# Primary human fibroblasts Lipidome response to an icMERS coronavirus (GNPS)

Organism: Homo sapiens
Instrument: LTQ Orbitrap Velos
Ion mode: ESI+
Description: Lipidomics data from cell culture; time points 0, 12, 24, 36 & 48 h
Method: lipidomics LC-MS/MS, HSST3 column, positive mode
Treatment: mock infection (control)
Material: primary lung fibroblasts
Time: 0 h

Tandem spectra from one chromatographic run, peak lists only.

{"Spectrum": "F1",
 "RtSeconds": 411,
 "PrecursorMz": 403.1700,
 "mz": [169.099,251.227,267.210,271.246,283.131,295.244,318.288,327.255,329.251,340.296,343.274,344.273,345.251,347.240,357.257,359.305,366.797,368.398,371.241,384.288,385.265,386.245],
 "intensity": [4.8,4.8,10.9,10.2,12.1,4.0,5.5,11.0,14.4,5.2,13.8,9.1,11.6,10.4,8.2,7.2,6.4,6.8,24.4,14.4,100.0,71.7]}

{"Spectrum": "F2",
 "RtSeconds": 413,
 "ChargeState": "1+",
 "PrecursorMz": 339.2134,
 "mz": [163.072,233.150,239.125,245.150,263.161,309.203,339.213],
 "intensity": [27.7,3.9,3.2,5.4,100.0,6.6,12.1]}

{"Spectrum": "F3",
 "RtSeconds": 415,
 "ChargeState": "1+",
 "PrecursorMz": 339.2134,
 "mz": [251.145,263.112,263.865,279.159,293.175,303.209,307.207,309.169,321.178],
 "intensity": [2.4,100.0,2.9,2.9,3.5,4.8,7.7,11.6,23.5]}

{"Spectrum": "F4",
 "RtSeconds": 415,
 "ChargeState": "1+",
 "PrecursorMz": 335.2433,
 "mz": [121.102,123.080,135.080,149.059,151.073,221.151,223.131,233.115,250.118,251.122,265.140,265.177,275.161,277.177,289.213,293.185,303.084,303.173,307.185,317.171,317.207,317.244],
 "intensity": [4.8,14.4,4.8,11.0,5.2,10.8,17.0,10.0,24.5,81.1,16.1,17.6,5.0,27.1,4.6,100.0,12.2,4.4,7.1,7.5,14.6,5.3]}

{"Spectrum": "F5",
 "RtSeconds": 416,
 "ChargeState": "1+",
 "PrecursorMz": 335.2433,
 "mz": [123.124,149.050,179.222,195.189,221.170,223.234,233.204,235.181,250.184,251.165,261.215,265.229,275.253,277.259,289.287,291.186,293.254,299.220,303.209,307.187,317.254,318.198],
 "intensity": [6.5,4.0,4.5,5.4,4.8,4.3,29.3,4.5,14.1,51.7,4.8,9.5,5.6,17.1,11.1,4.0,21.1,14.5,19.5,15.8,100.0,10.5]}

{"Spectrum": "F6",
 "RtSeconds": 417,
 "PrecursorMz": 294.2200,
 "mz": [119.049,121.088,122.060,123.080,124.083,137.059,139.111,149.060,150.063,164.070,164.106,176.070,178.122,182.081,193.097,206.153,219.139,220.132,221.116,238.143,276.161,276.195],
 "intensity": [9.0,7.5,11.6,13.3,7.9,9.5,7.2,5.9,5.0,100.0,7.8,28.7,26.8,73.8,5.9,11.7,5.9,20.9,11.6,23.8,5.3,19.8]}

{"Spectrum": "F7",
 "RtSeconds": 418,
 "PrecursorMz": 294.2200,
 "mz": [121.150,139.174,164.114,164.942,176.134,178.227,182.099,192.142,193.124,206.149,220.066,234.210,236.182,237.223,238.131,248.271,258.191,259.172,262.270,266.054,276.168,277.248],
 "intensity": [4.9,4.5,50.7,5.1,17.9,8.1,61.4,6.8,6.3,11.3,18.3,14.0,8.4,5.3,42.5,7.2,17.2,5.8,9.5,4.8,100.0,32.2]}

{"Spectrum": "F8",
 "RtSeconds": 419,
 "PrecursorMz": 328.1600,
 "mz": [98.112,154.119,179.037,212.122,230.154,245.196,251.094,252.065,255.208,256.088,265.251,268.198,270.291,282.282,283.271,284.193,286.205,292.225,293.232,296.239,310.211,311.179],
 "intensity": [5.1,4.8,29.7,7.2,12.9,12.1,5.0,12.2,4.6,44.4,7.4,7.8,9.2,6.0,4.7,15.5,4.7,6.2,14.0,16.5,78.6,100.0]}

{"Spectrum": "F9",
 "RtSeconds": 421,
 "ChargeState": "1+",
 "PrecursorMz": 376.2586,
 "mz": [99.003,157.017,209.127,292.275,293.191,302.163,304.296,313.232,318.273,319.162,320.187,329.214,331.111,332.253,341.236,343.281,344.198,357.342,358.269,359.184,359.787,376.257],
 "intensity": [0.7,0.8,2.1,1.7,16.8,6.5,0.7,1.5,0.9,1.0,3.3,1.5,0.7,0.6,1.4,0.9,2.4,1.9,19.5,7.0,0.7,100.0]}

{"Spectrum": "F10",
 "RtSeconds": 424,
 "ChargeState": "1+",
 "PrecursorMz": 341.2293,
 "mz": [123.049,235.151,239.053,240.035,253.136,265.178,267.146,277.161,281.265,295.160,305.182,309.147,309.798,323.196,324.274],
 "intensity": [2.1,2.2,6.0,3.5,5.1,3.4,3.9,11.2,3.7,5.6,10.7,100.0,5.7,26.6,2.3]}

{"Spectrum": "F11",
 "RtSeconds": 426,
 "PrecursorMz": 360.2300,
 "mz": [123.091,126.996,237.134,241.066,242.123,276.143,277.167,283.272,286.250,297.304,300.174,302.247,303.197,304.251,314.257,315.260,324.208,325.303,328.276,341.223,342.190,343.186],
 "intensity": [4.2,4.9,4.0,6.0,4.0,6.9,26.7,5.2,7.3,8.2,4.9,10.2,27.8,14.1,8.4,6.0,5.3,17.0,12.7,10.1,100.0,83.8]}

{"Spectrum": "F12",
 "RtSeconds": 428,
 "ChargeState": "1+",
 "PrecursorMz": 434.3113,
 "mz": [169.113,292.151,324.008,344.089,350.254,357.132,362.129,364.287,371.303,374.308,376.284,377.147,383.229,388.245,389.184,390.312,392.249,399.258,402.182,406.385,416.253,417.295],
 "intensity": [2.9,18.9,2.7,2.6,5.6,2.8,4.6,2.6,8.4,6.2,100.0,3.2,4.6,15.7,56.6,4.8,50.6,5.7,7.0,3.3,29.5,19.0]}

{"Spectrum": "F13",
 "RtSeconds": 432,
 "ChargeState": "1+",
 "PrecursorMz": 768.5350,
 "mz": [229.160,362.436,377.142,392.304,393.356,627.792,664.756,678.288,687.328,704.741,705.806,708.540,709.842,711.798,719.427,733.649,736.542,737.396,738.753,750.477,751.582,768.527],
 "intensity": [15.0,14.2,16.3,13.2,23.8,17.5,11.2,15.8,17.2,12.7,13.2,21.6,12.0,11.5,11.7,37.7,31.4,18.7,11.2,95.3,100.0,35.6]}

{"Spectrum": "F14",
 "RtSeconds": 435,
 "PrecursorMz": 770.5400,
 "mz": [171.106,395.277,475.297,487.278,497.393,520.244,608.301,629.747,630.488,673.866,689.560,694.959,698.389,707.525,709.272,735.538,738.667,739.528,740.471,741.642,752.587,753.649],
 "intensity": [18.7,69.0,19.3,16.0,16.2,13.0,18.9,35.1,13.6,18.9,24.4,21.6,29.2,18.4,12.8,43.7,36.7,17.0,15.2,13.5,100.0,64.3]}

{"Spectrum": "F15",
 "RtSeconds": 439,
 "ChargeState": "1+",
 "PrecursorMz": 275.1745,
 "mz": [137.086,149.087,153.052,177.138,187.155,189.125,191.142,215.137,217.147,218.241,219.131,219.872,229.182,233.222,239.268,243.112,247.176,257.184,258.127],
 "intensity": [3.4,9.8,4.2,2.3,2.3,5.3,2.4,12.5,16.8,4.8,100.0,2.6,9.5,9.2,4.2,11.2,11.6,53.6,8.1]}

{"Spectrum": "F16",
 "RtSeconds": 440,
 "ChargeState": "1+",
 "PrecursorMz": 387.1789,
 "mz": [97.020,105.077,108.982,119.014,127.013,137.047,145.020,203.057,233.060,245.072,263.061,265.082,281.076,369.180],
 "intensity": [3.9,100.0,2.2,6.5,15.4,2.6,4.5,2.6,5.0,4.7,17.5,11.1,45.0,4.0]}

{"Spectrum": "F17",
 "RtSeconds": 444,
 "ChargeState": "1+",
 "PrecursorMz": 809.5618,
 "mz": [376.455,399.352,412.160,416.273,432.347,433.414,434.206,488.091,525.230,551.588,589.630,624.581,635.771,667.120,720.377,728.828,738.247,745.484,749.519,777.589,791.769,792.519],
 "intensity": [14.5,6.4,8.7,10.8,6.1,19.8,100.0,7.0,5.9,6.4,5.5,10.8,5.4,6.5,5.7,6.7,10.1,7.6,26.6,20.0,17.4,11.1]}

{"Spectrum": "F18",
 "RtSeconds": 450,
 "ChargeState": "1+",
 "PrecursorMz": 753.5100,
 "mz": [92.890,106.904,107.931,112.894,275.171,312.222,321.210,376.258,377.261,378.263,524.805,539.737,601.975],
 "intensity": [2.7,2.5,2.8,2.9,3.8,2.9,3.0,51.6,100.0,45.6,3.0,3.1,2.8]}

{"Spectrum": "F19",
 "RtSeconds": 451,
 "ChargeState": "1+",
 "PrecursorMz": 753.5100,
 "mz": [376.330,377.298,378.314],
 "intensity": [60.7,100.0,62.2]}

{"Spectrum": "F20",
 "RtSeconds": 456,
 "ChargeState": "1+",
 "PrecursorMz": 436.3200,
 "mz": [376.312,377.301,378.322,418.287,419.236],
 "intensity": [28.8,100.0,6.6,3.9,26.8]}

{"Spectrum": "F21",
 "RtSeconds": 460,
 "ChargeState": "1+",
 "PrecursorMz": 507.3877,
 "mz": [132.092,376.391,378.275,420.430,425.113,447.310,448.682,449.436,461.484,475.299,489.345,490.389,498.608],
 "intensity": [100.0,30.3,2.1,2.9,2.1,5.9,2.3,4.1,2.6,3.8,20.9,8.3,3.4]}

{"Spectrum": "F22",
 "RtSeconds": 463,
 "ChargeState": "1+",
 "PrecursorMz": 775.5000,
 "mz": [171.137,172.141,398.240,399.243,400.246],
 "intensity": [11.7,3.2,59.5,100.0,55.5]}

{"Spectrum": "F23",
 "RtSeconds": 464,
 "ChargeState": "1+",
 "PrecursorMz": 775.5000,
 "mz": [398.254,399.257,400.254,758.513],
 "intensity": [56.6,100.0,60.1,6.3]}

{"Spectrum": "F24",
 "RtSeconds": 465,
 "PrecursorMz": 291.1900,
 "mz": [149.058,163.115,169.113,177.171,179.123,193.168,209.190,215.153,217.175,218.191,221.241,231.276,233.193,235.241,245.161,247.181,249.184,255.222,259.188,263.267,273.185,274.243],
 "intensity": [13.6,10.5,10.9,5.7,6.7,5.3,51.1,5.9,8.3,11.7,9.9,19.1,16.2,12.5,18.3,5.3,9.7,15.7,6.3,13.0,100.0,48.1]}

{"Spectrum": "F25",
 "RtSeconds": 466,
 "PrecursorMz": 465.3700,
 "mz": [90.118,182.213,228.826,275.163,292.200,293.180,376.256,377.267,378.264],
 "intensity": [31.7,26.0,31.2,41.0,69.2,39.4,100.0,39.9,42.0]}

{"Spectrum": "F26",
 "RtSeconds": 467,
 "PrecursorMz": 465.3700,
 "mz": [237.226,260.269,265.192,335.290,349.339,353.251,365.169,376.303,377.249,378.252,379.840,391.356,402.419,405.393,406.247,407.110,419.438,420.514,429.292,433.124,447.332,448.364],
 "intensity": [4.8,4.1,3.9,16.9,4.4,3.6,8.0,82.3,87.4,100.0,3.7,4.9,4.2,18.2,3.5,7.8,6.9,4.3,3.4,14.6,32.4,9.4]}

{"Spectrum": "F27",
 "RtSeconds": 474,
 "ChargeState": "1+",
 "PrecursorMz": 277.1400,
 "mz": [149.011,175.150,177.092,189.142,203.060,204.989,217.110,219.072,220.176,221.182,231.158,235.240,241.151,245.122,247.186,249.170,259.162],
 "intensity": [99.5,2.1,2.5,3.4,100.0,41.5,3.4,3.7,3.1,8.9,4.3,2.9,2.4,3.1,25.4,5.6,42.8]}

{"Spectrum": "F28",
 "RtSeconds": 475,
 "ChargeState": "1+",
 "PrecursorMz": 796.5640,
 "mz": [368.243,421.339,539.188,548.563,611.747,630.256,695.600,707.603,722.517,733.022,736.248,740.524,758.124,760.846,761.610,764.492,765.615,766.459,778.398,779.315,780.042,784.758],
 "intensity": [31.7,29.7,16.8,18.6,21.2,15.5,15.1,40.1,17.6,21.4,33.7,17.9,15.8,37.1,25.6,31.7,46.8,21.9,100.0,53.2,33.3,21.1]}

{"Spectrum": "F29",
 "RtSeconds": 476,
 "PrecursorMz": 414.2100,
 "mz": [255.205,256.183,269.161,281.207,297.205,312.168,325.280,339.250,340.309,351.279,353.296,354.358,355.330,369.298,378.220,379.287,381.301,382.227,395.292,396.263,397.187,397.841],
 "intensity": [7.7,7.5,10.6,7.8,7.6,6.5,6.2,8.2,6.0,8.2,13.4,11.9,6.5,9.3,11.4,23.1,8.0,11.6,20.3,57.7,100.0,8.3]}

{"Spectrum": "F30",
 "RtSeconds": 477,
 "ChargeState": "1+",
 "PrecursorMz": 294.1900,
 "mz": [126.083,192.130,195.224,209.131,210.084,211.131,219.193,220.167,248.244,275.275,276.134,277.201],
 "intensity": [2.2,3.3,3.7,59.5,100.0,21.8,4.5,4.5,3.0,16.3,31.5,6.3]}

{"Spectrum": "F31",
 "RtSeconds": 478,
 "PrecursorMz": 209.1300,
 "mz": [57.079,108.029,109.092,113.106,123.114,125.050,126.020,135.046,137.136,139.129,149.076,151.120,153.037,163.074,165.104,167.059,173.183,177.110,181.200,191.069,192.089,192.972],
 "intensity": [40.8,2.4,4.2,3.7,4.4,15.1,57.3,6.8,3.5,3.5,13.4,13.2,7.0,11.1,4.9,11.4,4.3,3.0,7.0,100.0,9.8,4.7]}

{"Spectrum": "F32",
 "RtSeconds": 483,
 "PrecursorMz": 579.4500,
 "mz": [143.075,144.110,204.202,239.169,309.323,315.296,519.422,520.232,521.313,547.369,561.294,562.260,568.108],
 "intensity": [5.0,100.0,61.2,2.6,11.8,2.8,80.3,2.3,2.4,29.4,11.6,7.7,2.8]}

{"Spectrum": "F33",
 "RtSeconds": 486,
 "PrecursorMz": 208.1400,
 "mz": [125.071,149.096,150.099,151.075,163.111,165.090,191.117,208.144],
 "intensity": [3.8,1.5,0.6,1.2,0.5,0.7,0.8,100.0]}

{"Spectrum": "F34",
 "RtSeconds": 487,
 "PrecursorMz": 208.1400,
 "mz": [70.068,85.011,97.108,106.096,109.103,110.117,111.090,112.967,114.095,137.986,147.135,148.050,151.110,152.166,162.136,167.165,176.113,179.148,190.179,191.100,193.029,195.051],
 "intensity": [5.6,7.2,4.0,3.8,4.5,3.9,4.8,3.3,6.0,9.0,18.4,16.7,14.0,11.4,19.9,8.5,3.8,6.2,100.0,8.4,42.6,6.9]}

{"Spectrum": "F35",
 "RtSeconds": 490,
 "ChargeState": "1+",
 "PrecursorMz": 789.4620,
 "mz": [414.193,603.581,604.589,729.413,757.451,771.385,772.500],
 "intensity": [100.0,6.9,75.0,3.0,4.1,5.0,15.5]}

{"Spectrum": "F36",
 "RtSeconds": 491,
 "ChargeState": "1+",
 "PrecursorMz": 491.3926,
 "mz": [115.057,116.052,171.151,309.216,351.336,376.311,377.295,390.412,391.261,431.305,433.377,445.306,446.416,455.310,456.283,459.389,473.338,474.354,475.264,479.899,482.791,483.555],
 "intensity": [4.3,100.0,9.5,2.5,2.4,87.3,4.6,2.5,2.7,9.4,13.5,2.5,2.5,5.0,3.9,8.0,33.1,12.1,4.8,4.5,9.0,4.4]}

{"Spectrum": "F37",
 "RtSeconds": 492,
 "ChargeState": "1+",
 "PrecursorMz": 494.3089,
 "mz": [100.933,111.080,118.122,119.126,127.956,135.080,164.105,171.138,173.095,209.116,258.259,291.184,293.170,297.186,352.158,377.262,393.353],
 "intensity": [3.4,3.4,100.0,23.1,3.3,15.1,3.7,4.2,4.9,45.7,3.7,9.9,4.4,3.8,3.2,9.1,4.0]}

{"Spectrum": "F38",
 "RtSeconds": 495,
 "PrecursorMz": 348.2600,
 "mz": [264.133,292.201,306.180,330.205,348.263],
 "intensity": [24.0,5.4,100.0,2.7,97.2]}

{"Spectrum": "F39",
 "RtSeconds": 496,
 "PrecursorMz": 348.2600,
 "mz": [181.126,213.184,264.209,265.082,288.246,292.177,306.201,306.891,313.263,316.269,330.255,331.203],
 "intensity": [2.1,4.2,16.1,3.8,3.4,27.5,100.0,2.3,4.8,4.7,21.0,14.8]}

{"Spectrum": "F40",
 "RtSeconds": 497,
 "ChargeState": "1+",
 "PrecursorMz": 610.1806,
 "mz": [147.065,149.044,163.072,167.055,221.084,225.042,239.094,263.160,264.164,266.998,268.977,281.050,285.009,299.061,326.964,339.036,344.975,355.069,359.028,400.983,415.035,418.994],
 "intensity": [5.1,52.0,6.8,12.2,51.5,7.6,27.9,8.1,2.3,17.6,4.0,30.3,100.0,44.3,4.3,2.2,14.9,57.5,2.7,25.0,3.5,16.6]}

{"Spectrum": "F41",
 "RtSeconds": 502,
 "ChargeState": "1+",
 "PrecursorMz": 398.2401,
 "mz": [154.097,252.195,282.285,283.245,324.299,326.292,335.341,338.358,339.327,340.363,351.423,352.218,353.269,356.384,362.377,363.338,365.332,366.236,368.295,379.428,380.284,381.288],
 "intensity": [2.5,2.4,2.5,4.5,3.2,2.6,2.8,6.9,4.1,4.6,2.5,4.4,4.0,4.0,3.9,7.8,4.7,12.0,2.6,13.1,100.0,37.8]}

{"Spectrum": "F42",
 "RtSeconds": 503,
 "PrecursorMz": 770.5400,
 "mz": [313.694,395.279,398.409,545.347,636.614,642.334,686.039,694.489,697.695,710.506,711.871,712.660,717.549,724.313,725.478,726.661,735.500,738.588,739.399,743.491,752.472,753.477],
 "intensity": [10.9,16.9,13.0,12.1,10.8,12.4,15.6,11.3,27.2,34.6,23.7,12.4,21.7,22.3,16.2,12.4,55.3,39.8,12.0,25.2,100.0,68.6]}

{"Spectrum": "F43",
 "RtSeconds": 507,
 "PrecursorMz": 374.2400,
 "mz": [288.309,290.164,291.191,297.141,298.189,300.216,310.238,311.303,314.280,316.280,317.269,318.206,327.202,328.225,329.231,338.332,339.199,342.242,355.250,356.270,357.191,360.371],
 "intensity": [6.1,30.6,9.8,12.3,9.8,8.8,7.1,14.1,8.5,8.4,25.3,30.8,6.0,7.8,6.7,6.0,14.3,12.8,59.2,100.0,93.2,6.2]}

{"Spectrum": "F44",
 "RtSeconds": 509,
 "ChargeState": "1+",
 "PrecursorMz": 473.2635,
 "mz": [102.027,123.064,184.206,221.201,233.144,253.131,265.215,267.214,283.164,372.312,387.230,399.388,413.122,414.258,415.265,417.317,425.392,426.398,441.218,454.458,455.342,456.351],
 "intensity": [23.4,11.2,12.9,14.6,12.0,26.2,40.7,13.3,23.6,12.1,19.2,15.1,26.3,14.2,22.1,13.8,26.8,15.0,58.4,25.3,100.0,62.9]}

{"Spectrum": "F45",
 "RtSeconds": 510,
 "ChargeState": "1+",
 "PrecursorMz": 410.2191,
 "mz": [138.167,156.203,254.253,280.259,297.212,298.279,308.211,309.168,326.207,327.169,335.194,336.202,350.336,351.297,352.297,365.385,376.412,377.351,378.321,391.262,392.265,393.285],
 "intensity": [12.0,18.3,17.0,13.7,11.8,9.6,20.1,54.7,12.3,23.6,8.9,31.5,9.2,9.0,10.3,9.9,15.0,12.7,17.3,35.5,100.0,36.7]}

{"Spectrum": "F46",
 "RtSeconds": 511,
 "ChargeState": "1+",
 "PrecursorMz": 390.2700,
 "mz": [209.131,293.183,302.209,306.212,307.226,308.225,314.335,316.252,318.261,327.264,330.307,332.184,345.269,348.257,354.240,355.276,358.258,360.274,362.365,371.290,372.301,373.247],
 "intensity": [4.0,14.3,8.0,40.4,32.9,11.1,5.7,16.4,5.4,5.5,5.8,5.8,5.7,5.3,4.7,8.9,6.5,10.7,4.6,12.8,100.0,34.3]}

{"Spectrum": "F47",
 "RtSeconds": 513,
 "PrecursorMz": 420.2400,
 "mz": [165.101,233.116,269.117,269.189,297.184,325.178,329.138,329.209,336.227,343.190,357.205,385.199,403.210,420.241],
 "intensity": [3.5,2.4,2.3,2.7,4.1,5.3,13.6,3.3,20.4,3.9,8.7,10.5,100.0,21.2]}

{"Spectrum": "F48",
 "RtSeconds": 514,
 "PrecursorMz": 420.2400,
 "mz": [336.224,375.350,388.252,402.394,403.237],
 "intensity": [11.7,2.4,3.4,16.8,100.0]}

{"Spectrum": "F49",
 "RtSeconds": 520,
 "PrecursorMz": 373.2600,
 "mz": [255.203,257.237,289.262,290.264,297.157,299.224,300.244,310.311,313.238,315.230,316.359,317.187,327.331,329.222,331.365,337.244,338.283,341.330,355.262,356.209,357.212,359.260],
 "intensity": [5.7,2.7,4.3,4.0,7.3,10.2,3.3,3.3,6.9,5.0,4.4,32.6,7.8,2.8,3.1,6.4,3.0,5.7,100.0,48.8,5.5,9.5]}

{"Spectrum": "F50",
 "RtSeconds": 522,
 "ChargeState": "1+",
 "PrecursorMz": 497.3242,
 "mz": [309.276,321.352,365.263,367.325,379.295,381.279,383.335,409.276,410.287,411.215,421.366,423.405,427.410,437.386,438.430,439.365,451.393,461.377,465.345,478.497,479.397,480.354],
 "intensity": [6.6,4.7,5.2,9.2,8.5,5.8,7.4,9.3,100.0,5.7,7.9,14.3,5.0,16.7,5.2,33.3,6.5,5.9,25.6,7.4,54.0,21.1]}

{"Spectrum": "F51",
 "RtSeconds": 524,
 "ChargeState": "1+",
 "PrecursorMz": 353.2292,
 "mz": [109.108,123.144,137.138,165.180,171.108,197.194,235.160,237.159,265.226,277.241,279.307,291.231,293.293,295.199,307.301,309.348,311.316,317.289,321.203,325.269,335.277,336.313],
 "intensity": [3.4,5.4,3.6,2.9,6.8,2.9,4.2,3.7,6.9,6.2,7.5,3.5,14.9,9.8,20.2,4.3,2.9,18.4,24.4,3.1,100.0,6.0]}

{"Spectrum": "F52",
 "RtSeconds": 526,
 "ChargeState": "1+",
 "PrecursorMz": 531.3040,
 "mz": [156.095,325.184,341.283,376.350,387.199,391.416,399.189,401.318,418.322,443.226,455.344,457.359,471.257,472.275,473.293,485.398,495.308,496.412,499.329,512.428,513.376,514.363],
 "intensity": [9.3,8.3,8.3,58.8,24.2,19.6,19.4,11.6,20.6,11.1,12.9,13.4,31.5,9.1,42.2,8.4,12.4,15.3,49.8,11.8,100.0,36.4]}

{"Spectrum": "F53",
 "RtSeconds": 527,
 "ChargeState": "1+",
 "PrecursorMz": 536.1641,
 "mz": [147.065,149.044,167.055,221.084,223.063,225.042,239.094,281.050,299.061,326.965,341.017,344.976,355.069,359.027,415.035,503.105],
 "intensity": [4.8,54.0,13.7,10.7,10.5,3.9,7.4,66.8,100.0,5.4,10.0,20.4,2.5,16.3,47.3,3.1]}

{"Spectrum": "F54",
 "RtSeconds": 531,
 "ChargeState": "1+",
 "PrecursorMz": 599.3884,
 "mz": [159.019,166.164,184.137,202.105,216.096,242.155,298.204,302.197,385.276,411.348,416.229,424.415,467.363,468.108,523.505,525.460,538.450,539.434,543.050,567.314,581.305,582.381],
 "intensity": [4.2,4.5,5.8,4.2,74.2,4.0,100.0,30.7,91.3,3.0,60.2,4.6,98.2,4.3,3.2,3.0,7.6,3.4,3.2,4.1,12.2,4.5]}

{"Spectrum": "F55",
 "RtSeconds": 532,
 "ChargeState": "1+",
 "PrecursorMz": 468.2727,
 "mz": [123.041,226.269,335.335,337.251,367.298,384.325,391.253,407.419,408.334,409.348,410.318,411.365,419.361,422.395,423.380,424.285,432.453,433.362,436.319,449.331,450.351,451.381],
 "intensity": [8.5,8.7,9.1,8.4,8.5,10.5,9.2,13.4,33.5,13.7,55.7,8.3,8.6,13.5,13.4,12.4,9.6,24.8,29.1,35.4,100.0,79.8]}

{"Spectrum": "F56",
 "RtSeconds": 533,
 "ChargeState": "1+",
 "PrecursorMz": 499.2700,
 "mz": [123.028,171.204,210.254,211.156,227.172,267.326,272.182,309.288,323.342,367.305,369.033,411.343,412.354,425.291,438.755,439.404,441.376,463.336,467.312,481.381,482.362,490.664],
 "intensity": [16.2,12.0,28.0,10.4,39.4,62.6,40.3,10.0,13.0,15.6,12.0,26.5,48.6,19.6,12.7,17.9,37.5,10.4,36.4,100.0,31.6,14.7]}

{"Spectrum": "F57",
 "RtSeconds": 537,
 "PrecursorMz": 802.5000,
 "mz": [398.446,509.330,604.013,607.001,616.743,617.626,657.494,698.041,703.611,706.878,709.425,714.290,716.653,721.604,728.434,738.562,744.680,766.917,770.597,772.064,784.604,785.616],
 "intensity": [12.3,11.5,10.9,9.7,12.1,100.0,22.8,19.4,18.8,10.6,10.6,23.9,10.6,19.7,9.6,14.5,13.4,13.0,34.0,10.2,72.1,21.7]}

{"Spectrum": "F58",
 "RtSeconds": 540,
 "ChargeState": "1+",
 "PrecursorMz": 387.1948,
 "mz": [105.070,175.015,231.078,275.067,331.130,387.192],
 "intensity": [23.3,12.5,8.2,9.1,100.0,10.6]}

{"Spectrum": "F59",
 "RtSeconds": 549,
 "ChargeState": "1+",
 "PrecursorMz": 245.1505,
 "mz": [109.031,121.026,123.130,135.092,143.059,149.158,159.200,161.140,163.096,171.201,173.187,175.210,183.215,187.184,189.096,199.250,201.141,203.092,213.168,217.133,227.160,228.187],
 "intensity": [5.7,7.8,13.8,9.6,5.7,19.2,5.3,14.5,5.2,12.5,7.5,12.3,5.7,46.4,36.3,9.0,16.5,31.1,24.3,31.8,100.0,15.9]}

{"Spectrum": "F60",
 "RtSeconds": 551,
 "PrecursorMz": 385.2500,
 "mz": [123.075,137.095,227.127,249.129,253.064,255.193,263.199,265.147,297.218,309.236,311.144,325.131,327.201,329.164,338.687,339.309,341.211,343.221,349.270,353.159,367.204,368.304],
 "intensity": [4.2,5.2,4.1,11.2,6.2,8.2,4.5,15.7,6.9,4.3,9.6,11.2,10.6,6.7,5.4,15.2,5.9,4.6,6.6,77.6,100.0,15.4]}
